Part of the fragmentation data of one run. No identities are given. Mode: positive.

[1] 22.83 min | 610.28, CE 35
174.21 / 3, 192.18 / 3, 195.10 / 17, 224.25 / 3, 236.28 / 10
336.15 / 3, 348.25 / 3, 365.19 / 13, 366.18 / 4, 368.19 / 9
369.30 / 3, 397.18 / 96, 398.30 / 22, 413.22 / 3, 434.19 / 3
436.11 / 14, 437.20 / 2, 448.18 / 100, 449.18 / 20, 577.22 / 22
578.26 / 8, 592.16 / 3

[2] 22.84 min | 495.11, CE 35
333.07 / 100

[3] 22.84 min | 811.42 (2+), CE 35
666.07 / 36, 667.04 / 6, 680.05 / 100, 680.82 / 20, 722.37 / 12
722.99 / 19, 727.70 / 10, 736.23 / 73, 736.85 / 83, 737.60 / 20
788.07 / 29, 788.98 / 7, 793.62 / 13, 994.31 / 6, 995.50 / 5
1065.36 / 14, 1066.44 / 9, 1164.50 / 30, 1165.51 / 22, 1166.51 / 6
1221.44 / 17, 1222.44 / 11

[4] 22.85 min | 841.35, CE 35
315.20 / 4, 337.19 / 2, 401.09 / 6, 464.19 / 13, 490.08 / 10
507.94 / 2, 522.13 / 8, 603.22 / 5, 611.23 / 5, 626.25 / 26
629.18 / 8, 643.08 / 4, 647.14 / 59, 652.22 / 45, 670.06 / 7
679.10 / 28, 684.04 / 28, 773.09 / 3, 791.19 / 11, 805.13 / 3
809.12 / 100, 823.23 / 3

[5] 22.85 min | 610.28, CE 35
174.20 / 4, 192.24 / 3, 195.08 / 20, 224.16 / 3, 236.23 / 10
336.22 / 3, 348.34 / 3, 365.22 / 14, 366.23 / 5, 368.23 / 11
380.07 / 3, 397.22 / 99, 398.25 / 23, 434.09 / 3, 435.55 / 3
436.17 / 10, 448.21 / 100, 449.19 / 20, 577.19 / 25, 578.23 / 9
591.23 / 2, 592.17 / 3

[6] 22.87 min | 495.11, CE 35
333.01 / 100

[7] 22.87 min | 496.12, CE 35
333.08 / 100, 334.04 / 25, 451.17 / 2

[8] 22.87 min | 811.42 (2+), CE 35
666.05 / 29, 666.81 / 5, 679.71 / 43, 680.45 / 62, 681.42 / 7
722.63 / 25, 723.46 / 6, 727.64 / 9, 736.22 / 64, 736.96 / 100
788.12 / 20, 788.88 / 8, 793.53 / 10, 994.36 / 6, 995.38 / 5
1065.42 / 9, 1066.37 / 11, 1164.49 / 26, 1165.50 / 19, 1166.53 / 5
1221.42 / 15, 1222.48 / 12

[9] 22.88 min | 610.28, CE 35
174.21 / 3, 195.07 / 17, 224.13 / 2, 236.13 / 10, 336.22 / 2
365.20 / 15, 366.23 / 5, 368.15 / 12, 369.29 / 2, 380.25 / 2
397.21 / 100, 398.19 / 21, 413.22 / 2, 434.19 / 3, 436.19 / 14
437.13 / 2, 448.16 / 99, 449.24 / 26, 577.22 / 22, 578.30 / 8
591.27 / 2, 592.22 / 3

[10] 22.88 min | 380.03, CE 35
309.98 / 9, 311.11 / 38, 311.94 / 100

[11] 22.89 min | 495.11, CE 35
333.07 / 100, 451.21 / 1

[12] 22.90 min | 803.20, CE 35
291.12 / 6, 301.17 / 3, 309.08 / 37, 318.09 / 23, 332.49 / 7
333.11 / 100, 375.20 / 4, 441.00 / 2, 470.78 / 4, 495.06 / 15
640.53 / 2, 666.33 / 2, 672.74 / 3, 680.19 / 3, 681.10 / 5
687.07 / 2, 728.55 / 5, 729.36 / 7, 737.02 / 10, 758.76 / 2
780.90 / 2, 785.03 / 3

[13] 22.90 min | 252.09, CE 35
206.11 / 100, 233.97 / 89

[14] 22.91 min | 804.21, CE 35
308.19 / 15, 309.14 / 5, 333.14 / 18, 334.14 / 22, 399.42 / 5
496.20 / 6, 609.40 / 7, 623.38 / 5, 642.31 / 4, 658.82 / 10
672.94 / 25, 675.89 / 5, 716.05 / 10, 716.92 / 5, 720.72 / 6
721.46 / 23, 727.15 / 12, 729.51 / 100, 730.29 / 9, 737.81 / 8
786.50 / 14, 788.02 / 9

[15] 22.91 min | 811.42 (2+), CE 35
666.05 / 21, 666.96 / 4, 680.04 / 62, 680.92 / 12, 722.33 / 11
723.04 / 12, 727.57 / 7, 736.55 / 100, 737.48 / 18, 787.78 / 9
788.57 / 12, 793.18 / 8, 794.10 / 3, 994.36 / 6, 995.48 / 4
1065.33 / 11, 1066.40 / 5, 1164.48 / 20, 1165.45 / 13, 1166.50 / 5
1221.49 / 12, 1222.49 / 7

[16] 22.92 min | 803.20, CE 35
291.23 / 1, 309.11 / 31, 317.21 / 3, 318.11 / 17, 333.09 / 100
375.13 / 2, 477.36 / 2, 495.10 / 11, 496.20 / 3, 521.10 / 1
658.93 / 1, 672.90 / 4, 679.93 / 2, 729.33 / 2, 736.75 / 1
785.04 / 2, 785.67 / 2

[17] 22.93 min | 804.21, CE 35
308.17 / 15, 309.20 / 21, 318.23 / 20, 333.06 / 100, 334.18 / 64
497.20 / 26, 591.40 / 28, 625.99 / 16, 658.60 / 26, 659.32 / 20
672.61 / 17, 673.42 / 30, 685.12 / 18, 720.21 / 39, 729.29 / 59
730.01 / 54, 736.88 / 16, 750.57 / 14, 767.81 / 28, 772.06 / 26
781.18 / 45, 786.51 / 23

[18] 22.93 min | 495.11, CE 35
333.08 / 100, 409.27 / 2, 451.18 / 16

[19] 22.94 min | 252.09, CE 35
206.06 / 100, 233.92 / 95

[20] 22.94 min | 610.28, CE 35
174.20 / 3, 192.24 / 2, 195.11 / 18, 224.26 / 3, 236.17 / 10
336.27 / 3, 337.32 / 2, 365.21 / 15, 366.25 / 4, 368.21 / 10
369.26 / 2, 397.23 / 95, 398.26 / 23, 434.13 / 3, 436.16 / 11
437.16 / 2, 448.15 / 100, 449.28 / 23, 577.25 / 23, 578.25 / 8
591.27 / 2, 592.23 / 3

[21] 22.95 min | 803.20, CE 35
265.87 / 1, 291.10 / 3, 309.14 / 34, 317.26 / 6, 318.17 / 18
333.11 / 100, 374.99 / 2, 495.03 / 13, 496.26 / 7, 623.18 / 1
641.18 / 2, 650.33 / 1, 657.34 / 1, 685.81 / 1, 728.34 / 2
729.29 / 4, 736.89 / 2, 765.56 / 1, 775.37 / 1, 784.54 / 3
785.42 / 1, 788.29 / 2

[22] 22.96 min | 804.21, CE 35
269.23 / 9, 309.16 / 14, 310.17 / 13, 318.26 / 12, 319.22 / 9
333.09 / 32, 334.22 / 14, 472.02 / 8, 496.11 / 28, 497.22 / 17
626.22 / 19, 641.80 / 8, 659.16 / 20, 672.94 / 25, 706.75 / 16
715.34 / 11, 729.32 / 100, 737.58 / 30, 770.88 / 10, 781.59 / 14
786.39 / 18, 791.11 / 13

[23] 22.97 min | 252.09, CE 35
206.10 / 100, 233.95 / 91

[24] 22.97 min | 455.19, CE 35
151.11 / 6, 161.20 / 4, 171.08 / 5, 189.23 / 37, 207.13 / 34
213.04 / 6, 231.08 / 39, 248.98 / 9, 255.27 / 4, 273.21 / 13
291.09 / 32, 297.05 / 28, 315.12 / 25, 332.97 / 8, 351.18 / 5
369.25 / 7, 393.03 / 4, 401.24 / 6, 411.27 / 5, 419.07 / 38
436.46 / 15, 437.14 / 100

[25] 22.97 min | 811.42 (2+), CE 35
308.22 / 4, 666.11 / 26, 666.93 / 6, 680.09 / 76, 680.96 / 13
722.62 / 17, 723.45 / 4, 728.21 / 5, 736.59 / 100, 737.44 / 22
788.03 / 17, 788.87 / 5, 793.14 / 9, 994.33 / 4, 1065.41 / 9
1066.40 / 7, 1164.46 / 20, 1165.43 / 17, 1166.45 / 5, 1221.44 / 11
1222.45 / 10, 1223.44 / 4

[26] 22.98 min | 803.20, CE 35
291.21 / 3, 309.07 / 40, 316.99 / 2, 318.08 / 21, 333.09 / 100
345.14 / 1, 371.27 / 2, 375.23 / 4, 471.14 / 1, 477.29 / 3
495.15 / 11, 496.12 / 14, 658.73 / 2, 672.81 / 3, 679.79 / 2
692.76 / 2, 714.07 / 9, 714.78 / 3, 715.47 / 2, 729.38 / 2
780.75 / 3, 784.96 / 3

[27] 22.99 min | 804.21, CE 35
307.72 / 10, 308.82 / 31, 319.35 / 12, 333.14 / 61, 334.19 / 46
495.84 / 39, 497.25 / 19, 623.19 / 14, 650.18 / 14, 673.11 / 78
673.93 / 12, 674.72 / 10, 703.23 / 12, 715.60 / 25, 729.51 / 100
730.30 / 14, 737.53 / 26, 741.73 / 10, 755.34 / 13, 772.76 / 19
781.64 / 13, 786.20 / 25

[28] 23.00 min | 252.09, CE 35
206.08 / 100, 233.94 / 98

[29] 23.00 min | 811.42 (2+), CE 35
308.18 / 3, 666.07 / 23, 666.91 / 4, 671.28 / 4, 679.71 / 33
680.44 / 39, 722.60 / 18, 723.51 / 4, 728.08 / 4, 736.54 / 100
737.44 / 13, 788.05 / 15, 793.59 / 10, 994.36 / 4, 995.34 / 3
1065.34 / 9, 1066.36 / 6, 1164.45 / 20, 1165.43 / 14, 1166.54 / 4
1221.43 / 10, 1222.48 / 9

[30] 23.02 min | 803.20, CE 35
272.98 / 1, 291.23 / 1, 309.16 / 21, 317.31 / 3, 318.15 / 16
333.10 / 100, 357.14 / 1, 371.37 / 1, 375.16 / 4, 477.14 / 1
495.08 / 12, 496.09 / 6, 671.80 / 1, 672.72 / 3, 674.33 / 1
728.32 / 2, 729.26 / 2, 737.25 / 2, 780.88 / 1, 784.98 / 3

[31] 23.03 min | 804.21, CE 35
309.13 / 51, 310.03 / 8, 318.12 / 24, 333.25 / 78, 334.20 / 41
376.57 / 11, 464.42 / 8, 495.06 / 19, 497.33 / 12, 627.54 / 12
641.19 / 9, 651.19 / 9, 659.16 / 10, 673.07 / 16, 673.79 / 12
715.35 / 40, 721.88 / 12, 729.30 / 100, 730.28 / 27, 757.14 / 9
759.21 / 8, 786.18 / 8

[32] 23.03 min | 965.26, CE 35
318.24 / 12, 333.08 / 100, 338.35 / 16, 339.22 / 29, 374.99 / 16
465.26 / 18, 476.94 / 10, 482.68 / 6, 579.03 / 9, 639.07 / 8
656.29 / 11, 657.02 / 7, 749.24 / 19, 771.11 / 9, 811.31 / 6
821.45 / 19, 832.67 / 54, 904.14 / 8, 932.96 / 25, 939.43 / 9
946.44 / 12, 947.54 / 23

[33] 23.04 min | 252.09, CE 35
206.18 / 100, 233.96 / 98

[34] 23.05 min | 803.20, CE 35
290.97 / 3, 309.10 / 23, 317.11 / 2, 318.19 / 20, 333.13 / 100
471.04 / 1, 477.19 / 1, 494.97 / 11, 496.13 / 7, 546.71 / 1
562.63 / 1, 641.09 / 1, 658.59 / 1, 672.82 / 3, 680.26 / 2
728.54 / 2, 729.37 / 3, 785.13 / 2

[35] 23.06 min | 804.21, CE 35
308.20 / 17, 309.14 / 27, 310.12 / 19, 318.00 / 19, 333.09 / 100
334.07 / 65, 496.16 / 97, 497.14 / 30, 658.93 / 18, 659.72 / 36
672.68 / 28, 673.34 / 32, 720.47 / 12, 729.37 / 71, 730.28 / 17
736.81 / 11, 738.19 / 19, 744.24 / 11, 767.97 / 12, 780.66 / 28
785.23 / 26, 786.28 / 41

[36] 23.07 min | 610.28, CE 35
174.20 / 3, 192.15 / 2, 195.13 / 18, 224.29 / 3, 236.16 / 10
336.29 / 2, 348.21 / 2, 365.17 / 14, 366.23 / 5, 368.21 / 12
369.23 / 3, 397.21 / 100, 398.21 / 26, 434.26 / 3, 436.10 / 14
437.22 / 3, 448.18 / 100, 449.18 / 24, 577.27 / 24, 578.27 / 8
591.32 / 3, 592.27 / 3

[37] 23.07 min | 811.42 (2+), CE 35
308.17 / 3, 665.82 / 12, 666.52 / 18, 680.06 / 66, 680.97 / 12
722.63 / 20, 723.48 / 5, 728.05 / 8, 736.57 / 100, 737.43 / 15
788.13 / 15, 789.07 / 5, 792.74 / 3, 793.45 / 8, 994.36 / 6
1065.40 / 9, 1066.46 / 6, 1164.47 / 21, 1165.47 / 16, 1166.53 / 5
1221.54 / 11, 1222.54 / 8

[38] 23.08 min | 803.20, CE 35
291.19 / 2, 308.44 / 3, 309.17 / 21, 317.35 / 6, 318.17 / 26
333.14 / 100, 371.16 / 3, 375.13 / 4, 478.06 / 3, 494.94 / 10
496.23 / 18, 593.13 / 2, 658.81 / 4, 671.66 / 2, 672.84 / 9
673.87 / 3, 676.48 / 2, 723.24 / 3, 729.37 / 4, 767.39 / 3
785.26 / 4, 789.04 / 2

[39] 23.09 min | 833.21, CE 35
260.93 / 3, 316.97 / 2, 318.12 / 18, 321.10 / 4, 333.07 / 100
338.92 / 42, 375.14 / 5, 477.03 / 3, 495.15 / 18, 509.24 / 2
633.52 / 3, 650.93 / 2, 652.90 / 3, 670.33 / 10, 714.57 / 2
735.98 / 2, 756.91 / 3, 773.59 / 2, 806.19 / 3, 809.53 / 11
814.68 / 8, 815.47 / 3

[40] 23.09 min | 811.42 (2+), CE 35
308.26 / 4, 665.81 / 11, 666.63 / 16, 680.11 / 63, 680.99 / 12
722.59 / 19, 723.50 / 4, 727.71 / 5, 736.58 / 100, 737.39 / 23
787.76 / 10, 788.49 / 11, 793.15 / 6, 794.02 / 6, 994.32 / 5
1065.37 / 10, 1066.41 / 7, 1164.47 / 19, 1165.46 / 18, 1166.40 / 4
1221.48 / 11, 1222.48 / 9

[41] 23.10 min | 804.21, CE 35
309.31 / 16, 310.22 / 8, 317.27 / 8, 318.27 / 16, 333.10 / 69
334.13 / 50, 495.14 / 20, 496.33 / 54, 497.36 / 30, 600.23 / 11
659.06 / 20, 672.90 / 57, 675.35 / 8, 680.29 / 13, 715.74 / 18
728.24 / 7, 729.43 / 100, 753.92 / 9, 780.82 / 19, 782.45 / 22
785.28 / 34, 786.36 / 29

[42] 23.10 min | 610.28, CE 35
174.18 / 3, 195.19 / 17, 224.22 / 4, 236.22 / 10, 336.25 / 3
365.24 / 14, 366.20 / 5, 368.17 / 10, 369.16 / 2, 397.22 / 100
398.19 / 26, 404.18 / 2, 434.18 / 3, 435.45 / 2, 436.19 / 13
437.22 / 2, 448.20 / 99, 449.27 / 23, 577.19 / 26, 578.22 / 7
591.35 / 3, 592.34 / 3

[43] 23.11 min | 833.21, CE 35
289.25 / 2, 303.31 / 2, 317.89 / 14, 318.81 / 1, 321.19 / 7
333.08 / 100, 339.16 / 33, 375.14 / 7, 385.16 / 2, 420.48 / 2
477.18 / 2, 495.12 / 17, 500.95 / 3, 525.36 / 2, 653.07 / 1
669.62 / 2, 670.55 / 4, 671.46 / 4, 684.19 / 2, 797.06 / 2
809.78 / 2, 815.00 / 5

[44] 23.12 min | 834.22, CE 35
272.22 / 4, 273.15 / 3, 317.91 / 22, 321.26 / 10, 333.03 / 100
334.14 / 3, 339.06 / 56, 340.10 / 7, 375.08 / 13, 495.08 / 17
509.39 / 3, 551.10 / 3, 671.23 / 9, 689.16 / 3, 695.90 / 10
729.51 / 3, 752.41 / 6, 780.78 / 4, 793.67 / 4, 804.91 / 6
811.06 / 3, 814.72 / 5

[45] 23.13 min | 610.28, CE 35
174.17 / 2, 192.17 / 2, 195.09 / 18, 224.20 / 3, 236.13 / 9
336.14 / 2, 348.15 / 2, 365.23 / 14, 366.30 / 5, 368.20 / 10
397.19 / 100, 398.25 / 23, 404.23 / 2, 434.12 / 2, 436.05 / 14
437.20 / 2, 448.17 / 96, 449.18 / 20, 577.22 / 24, 578.21 / 7
591.15 / 3, 592.22 / 4

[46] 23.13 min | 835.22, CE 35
334.26 / 16, 473.40 / 11, 486.05 / 9, 566.59 / 9, 593.49 / 18
673.48 / 17, 681.49 / 21, 682.30 / 31, 688.54 / 13, 695.66 / 27
696.40 / 32, 730.40 / 9, 738.66 / 10, 752.23 / 14, 752.85 / 52
788.46 / 9, 791.51 / 10, 794.09 / 100, 795.12 / 10, 802.87 / 62
803.87 / 11, 817.51 / 11

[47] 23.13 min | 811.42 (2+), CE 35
308.22 / 6, 666.07 / 26, 666.93 / 7, 671.54 / 5, 679.74 / 48
680.49 / 83, 722.67 / 25, 723.53 / 6, 727.72 / 11, 736.31 / 60
736.93 / 100, 788.16 / 25, 793.14 / 9, 994.34 / 8, 1065.42 / 12
1066.39 / 11, 1164.47 / 22, 1165.47 / 27, 1166.52 / 9, 1221.51 / 13
1222.63 / 16, 1223.56 / 5

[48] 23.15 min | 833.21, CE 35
258.20 / 3, 317.08 / 4, 318.16 / 13, 321.32 / 3, 333.02 / 100
339.08 / 30, 375.16 / 24, 468.40 / 2, 477.27 / 6, 491.18 / 3
495.11 / 16, 500.94 / 4, 556.02 / 4, 565.59 / 2, 669.36 / 4
670.12 / 3, 671.17 / 4, 779.11 / 2, 780.52 / 3, 787.40 / 5
809.85 / 5, 814.84 / 7

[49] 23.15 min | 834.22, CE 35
316.97 / 3, 318.05 / 15, 321.15 / 6, 333.10 / 100, 339.02 / 53
375.14 / 6, 477.21 / 2, 495.05 / 17, 501.00 / 4, 671.11 / 2
752.34 / 1, 794.30 / 2, 815.07 / 2

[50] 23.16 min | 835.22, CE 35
318.23 / 15, 333.02 / 25, 334.17 / 11, 335.16 / 10, 339.00 / 19
363.32 / 10, 377.15 / 11, 607.26 / 8, 673.08 / 10, 682.07 / 28
695.89 / 33, 696.61 / 14, 738.03 / 20, 752.43 / 39, 761.78 / 28
768.01 / 10, 794.50 / 16, 801.75 / 10, 803.16 / 62, 808.61 / 14
811.65 / 9, 819.57 / 100

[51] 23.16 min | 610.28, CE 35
174.21 / 3, 192.12 / 3, 195.13 / 17, 224.17 / 3, 236.15 / 9
336.12 / 2, 348.11 / 2, 365.21 / 14, 366.26 / 5, 368.14 / 11
369.22 / 2, 397.18 / 96, 398.21 / 21, 434.22 / 4, 436.14 / 11
437.17 / 3, 448.16 / 100, 449.15 / 24, 577.19 / 24, 578.30 / 9
591.36 / 3, 592.37 / 2

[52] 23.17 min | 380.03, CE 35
310.01 / 8, 311.21 / 40, 312.00 / 100

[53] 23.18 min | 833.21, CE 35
267.04 / 2, 273.04 / 2, 317.09 / 3, 318.16 / 16, 321.16 / 3
333.07 / 100, 339.07 / 32, 361.10 / 2, 374.58 / 3, 375.20 / 10
477.03 / 3, 495.01 / 23, 500.67 / 2, 589.29 / 3, 670.92 / 3
693.64 / 4, 751.26 / 2, 808.56 / 2, 809.60 / 4, 810.60 / 10
811.39 / 2, 814.83 / 5

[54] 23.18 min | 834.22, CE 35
317.11 / 4, 318.07 / 17, 321.12 / 5, 333.04 / 100, 334.00 / 2
339.05 / 48, 375.27 / 9, 477.09 / 3, 495.02 / 21, 653.21 / 2
671.12 / 2, 738.49 / 2, 752.25 / 3, 758.84 / 2, 792.84 / 2
793.76 / 4, 795.37 / 2, 801.20 / 3, 802.48 / 5, 810.01 / 2
815.04 / 6, 816.23 / 2

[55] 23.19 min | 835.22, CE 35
307.98 / 7, 333.09 / 11, 373.45 / 14, 600.23 / 7, 636.20 / 8
678.87 / 7, 681.60 / 24, 682.48 / 38, 696.24 / 27, 706.09 / 6
729.72 / 12, 739.19 / 34, 739.93 / 9, 752.60 / 32, 753.32 / 6
782.01 / 6, 784.82 / 9, 793.51 / 12, 794.40 / 26, 795.49 / 21
802.79 / 100, 817.48 / 50

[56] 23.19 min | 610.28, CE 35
174.21 / 3, 192.12 / 2, 195.17 / 18, 224.11 / 3, 236.21 / 9
336.21 / 2, 348.28 / 2, 365.22 / 13, 366.21 / 5, 368.12 / 12
369.26 / 3, 380.21 / 3, 397.22 / 100, 398.27 / 24, 434.16 / 3
436.18 / 12, 437.22 / 2, 448.16 / 98, 449.20 / 23, 577.21 / 23
578.31 / 9, 592.32 / 3

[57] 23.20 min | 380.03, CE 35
310.13 / 9, 311.19 / 39, 311.99 / 100

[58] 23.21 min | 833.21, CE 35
290.13 / 1, 317.02 / 6, 318.15 / 22, 321.15 / 4, 333.17 / 100
339.08 / 47, 375.19 / 6, 399.28 / 1, 466.95 / 1, 477.12 / 5
477.96 / 1, 495.09 / 24, 501.17 / 3, 534.47 / 1, 671.12 / 2
697.86 / 2, 733.37 / 1, 796.67 / 1, 801.43 / 6, 808.78 / 2
810.39 / 3, 815.04 / 3

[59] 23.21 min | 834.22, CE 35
318.16 / 17, 333.18 / 69, 334.25 / 27, 338.88 / 55, 340.11 / 15
375.39 / 16, 400.99 / 12, 438.74 / 12, 464.44 / 12, 681.92 / 13
695.80 / 100, 738.53 / 32, 752.19 / 17, 764.39 / 20, 793.62 / 53
800.86 / 21, 801.88 / 24, 802.61 / 97, 811.68 / 30, 815.15 / 21
817.00 / 23, 825.49 / 15

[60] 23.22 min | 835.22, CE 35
333.17 / 14, 334.10 / 14, 341.14 / 11, 459.14 / 7, 495.29 / 7
641.24 / 7, 680.32 / 9, 681.91 / 31, 696.21 / 61, 697.17 / 7
712.30 / 11, 713.73 / 8, 738.64 / 13, 739.24 / 8, 752.48 / 53
753.33 / 7, 759.72 / 12, 794.16 / 26, 802.71 / 100, 803.72 / 18
816.32 / 17, 817.32 / 13

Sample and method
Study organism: Spinacia oleracea
Mass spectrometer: LTQ-FT (Thermo Fisher Scientific)
This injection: organism: Spinacia oleracea; tissue: leaf; cultivar: Nihon
